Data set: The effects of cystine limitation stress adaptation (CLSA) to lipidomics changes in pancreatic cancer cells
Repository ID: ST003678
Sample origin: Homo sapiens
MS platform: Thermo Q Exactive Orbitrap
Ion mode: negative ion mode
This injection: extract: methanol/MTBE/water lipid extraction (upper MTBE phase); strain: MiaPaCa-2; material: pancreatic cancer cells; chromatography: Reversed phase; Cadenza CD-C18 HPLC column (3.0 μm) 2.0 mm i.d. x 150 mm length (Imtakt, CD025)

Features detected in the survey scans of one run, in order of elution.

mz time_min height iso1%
551.2706 24.51 4.9e4 -
898.6950 24.55 3.7e5 51
900.6553 24.55 3.6e5 70
1036.7571 24.55 2.8e5 -
992.7318 24.55 1.8e5 -
241.0334 24.55 6.9e4 -
473.2028 24.55 6.9e4 -
361.1872 24.55 6.6e4 -
375.2030 24.55 6.1e4 -
521.2239 24.55 5.0e4 -
517.2288 24.55 4.6e4 -
834.6432 24.60 5.3e5 60
384.9359 24.60 1.8e5 -
211.0982 24.60 9.6e4 -
393.1773 24.60 8.2e4 -
146.9670 24.60 7.6e4 -
151.0886 24.60 6.7e4 -
227.0545 24.60 6.7e4 -
478.8737 24.60 6.6e4 -
186.1143 24.60 6.1e4 -
489.1978 24.60 5.9e4 -
431.1556 24.60 5.7e4 -
535.2759 24.60 5.6e4 -
429.1770 24.60 5.5e4 -
218.9890 24.60 5.4e4 -
255.1605 24.60 5.2e4 -
287.0326 24.60 5.1e4 -
197.9639 24.60 4.9e4 -
650.6120 24.66 5.0e5 -
806.6125 24.66 3.7e5 66
316.9482 24.66 3.5e5 -
818.6331 24.66 2.2e5 -
223.0204 24.66 1.3e5 -
465.2347 24.66 1.0e5 -
838.6398 24.66 9.2e4 -
452.9234 24.66 9.2e4 -
194.0829 24.66 8.5e4 -
377.1821 24.66 7.3e4 -
303.0077 24.66 6.8e4 -
503.1752 24.66 6.6e4 -
321.1559 24.66 6.2e4 -
242.1766 24.66 5.8e4 -
383.0152 24.66 5.8e4 -
260.1221 24.66 5.8e4 -
463.1828 24.66 5.7e4 -
417.0177 24.66 5.3e4 -
349.1871 24.66 5.2e4 -
503.2138 24.66 5.0e4 -
445.1719 24.66 5.0e4 -
401.0058 24.66 4.8e4 -
866.6712 24.71 3.7e5 65
990.7240 24.71 1.7e5 -
535.5460 24.71 1.1e5 -
264.9344 24.71 8.1e4 -
205.0723 24.71 7.8e4 -
794.9554 24.71 6.4e4 -
203.0345 24.71 5.9e4 -
475.1818 24.71 5.8e4 -
191.0145 24.71 5.7e4 -
247.1190 24.71 5.5e4 -
153.0566 24.71 5.1e4 -
728.6448 24.77 4.8e5 49
784.6275 24.77 4.4e5 45
743.6084 24.77 1.8e5 -
255.1968 24.77 8.2e4 -
369.0361 24.77 8.0e4 -
321.0182 24.77 6.1e4 -
289.1659 24.77 5.7e4 -
327.1453 24.77 5.4e4 -
680.6244 24.83 4.8e5 50
787.6097 24.83 1.8e5 -
437.0234 24.83 9.7e4 -
533.2234 24.83 7.1e4 -
547.2392 24.83 7.0e4 -
405.2135 24.83 6.4e4 -
225.0773 24.83 6.1e4 -
339.0089 24.83 6.0e4 -
241.1814 24.83 5.4e4 -
913.6686 24.88 4.5e5 -
158.9794 24.88 4.2e5 -
207.1396 24.88 2.7e5 -
241.1085 24.88 2.6e5 -
924.7116 24.88 1.1e5 -
433.0484 24.88 1.1e5 -
152.0362 24.88 1.0e5 -
186.0860 24.88 6.3e4 -
808.6276 24.93 4.0e5 -
319.1402 24.93 2.7e5 -
291.0075 24.93 2.6e5 -
479.2139 24.93 2.6e5 -
722.6343 24.93 1.9e5 -
275.1502 24.93 7.4e4 -
419.2289 24.93 6.6e4 -
165.1040 24.93 6.5e4 -
693.2086 24.98 3.5e5 -
828.6001 24.98 3.4e5 -
792.6184 24.98 2.6e5 -
691.6226 24.98 1.4e5 -
888.6362 24.98 1.2e5 -
810.6426 24.98 9.2e4 -
216.0137 24.98 8.5e4 -
190.0154 24.98 7.7e4 -
507.2083 24.98 7.4e4 -
247.0826 25.01 4.0e5 -
684.5929 25.01 3.4e5 -
807.6035 25.01 2.8e5 -
806.6920 25.01 2.5e5 52
476.8767 25.01 2.2e5 -
359.1716 25.01 2.1e5 -
734.6329 25.01 1.3e5 -
387.1665 25.01 1.2e5 -
319.0027 25.05 8.0e4 -
385.1508 25.05 7.3e4 -
730.5794 25.11 4.5e5 -
654.6070 25.11 4.5e5 40
877.6584 25.11 3.9e5 -
786.6309 25.11 2.0e5 -
826.5997 25.11 1.7e5 -
357.1559 25.11 1.1e5 -
421.1722 25.11 7.5e4 -
735.6307 25.16 2.7e5 -
858.6284 25.16 1.5e5 -
329.1610 25.16 1.4e5 -
161.0464 25.16 1.3e5 -
509.2240 25.16 1.1e5 -
255.0264 25.16 9.2e4 -
291.1087 25.16 8.1e4 -
213.0387 25.16 7.4e4 -
321.1558 25.16 7.2e4 -
141.0567 25.16 5.8e4 -
174.0861 25.16 5.5e4 -
308.9982 25.22 1.6e5 -
341.0045 25.22 1.5e5 -
276.9918 25.22 1.4e5 -
154.9751 25.22 1.1e5 -
461.2396 25.22 1.0e5 -
301.0931 25.22 9.6e4 -
419.0331 25.22 9.3e4 -
271.1916 25.22 7.6e4 -
387.2031 25.22 7.4e4 -
151.0410 25.22 7.2e4 -
894.6268 25.27 5.5e5 39
183.0669 25.27 2.0e5 -
754.6616 25.27 1.7e5 -
239.1293 25.27 1.7e5 -
461.2034 25.27 1.3e5 -
473.2829 25.27 9.5e4 -
501.0358 25.27 6.3e4 -
168.9901 25.27 6.3e4 -
419.1564 25.27 5.3e4 -
301.1659 25.27 5.0e4 -
953.7019 25.33 5.1e5 56
315.1088 25.33 1.8e5 -
794.6560 25.33 1.7e5 -
433.1721 25.33 1.7e5 -
173.1190 25.33 1.6e5 -
211.0982 25.33 8.1e4 -
293.1761 25.33 8.0e4 -
185.1190 25.33 7.7e4 -
507.2448 25.33 6.3e4 -
620.5965 25.38 5.0e5 62
780.6773 25.38 2.7e5 -
732.5949 25.38 2.7e5 42
713.5979 25.38 2.1e5 -
708.6165 25.38 1.7e5 -
145.0880 25.38 1.3e5 -
862.6612 25.38 1.3e5 -
451.1827 25.38 4.8e4 -
473.2029 25.38 4.7e4 -
158.9763 25.42 3.4e5 -
804.5812 25.42 2.9e5 -
780.5869 25.42 2.2e5 -
966.7238 25.42 1.9e5 -
303.1452 25.42 1.7e5 -
297.2437 25.42 1.2e5 -
307.1401 25.42 1.2e5 -
481.2296 25.42 1.1e5 -
223.0204 25.42 1.1e5 -
285.0981 25.42 1.1e5 -
203.0933 25.42 1.0e5 -
305.1610 25.42 9.6e4 -
379.1616 25.42 9.1e4 -
465.0185 25.42 8.7e4 -
401.0057 25.42 5.2e4 -
973.7396 25.47 3.8e5 -
331.1402 25.47 2.4e5 -
335.1351 25.47 1.6e5 -
449.2033 25.47 1.5e5 -
431.2295 25.47 1.1e5 -
215.0568 25.47 1.1e5 -
465.2348 25.47 9.3e4 -
269.1031 25.47 9.2e4 -
463.1826 25.47 5.7e4 -
898.6596 25.53 5.1e5 -
696.6183 25.53 3.8e5 -
899.7007 25.53 3.1e5 -
347.1353 25.53 2.5e5 -
447.2242 25.53 2.3e5 -
537.2553 25.53 1.6e5 -
227.1294 25.53 1.2e5 -
